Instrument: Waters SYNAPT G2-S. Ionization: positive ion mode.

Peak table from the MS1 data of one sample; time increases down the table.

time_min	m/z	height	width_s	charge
21.76	763.178	3.8e2	3	-
21.78	1169.295	7.7e2	2	-
21.79	802.207	5.5e2	5	-
21.79	237.053	5.6e2	4	-
21.79	605.037	3.9e2	6	-
21.80	1095.259	4.3e2	2	-
21.80	877.218	3.9e2	18	-
21.81	1194.034	4.4e2	3	-
21.81	1024.263	7.2e2	3	-
21.81	217.045	4.2e2	6	-
21.81	393.041	3.9e2	4	-
21.82	362.356	4.5e2	7	-
21.86	751.206	4.4e2	3	-
21.86	495.046	3.9e2	6	-
21.86	949.253	8.4e2	2	-
21.86	909.198	4.5e2	4	-
21.86	951.248	4.0e2	3	-
21.86	876.211	3.9e2	3	-
21.87	495.041	4.2e2	4	-
21.88	219.008	4.5e2	2	-
21.88	237.049	4.0e2	4	-
21.88	660.032	3.8e2	3	-
21.88	951.237	6.3e2	11	-
21.89	1172.283	6.5e2	22	-
21.89	951.228	4.8e2	3	-
21.89	1098.279	4.5e2	8	-
21.89	1025.264	4.0e2	5	-
21.90	355.058	5.2e2	5	-
21.96	609.030	3.8e2	11	-
21.97	93.000	4.6e2	10	-
21.97	447.112	4.2e2	4	-
21.98	836.207	4.7e2	12	-
21.99	801.206	8.5e2	4	-
21.99	391.038	4.6e2	28	-
21.99	324.182	3.9e2	5	-
22.00	910.218	6.0e2	12	-
22.03	1058.238	6.5e2	5	-
22.03	1058.243	6.6e2	22	-
22.03	519.963	4.2e2	6	-
22.04	539.140	5.5e2	5	1
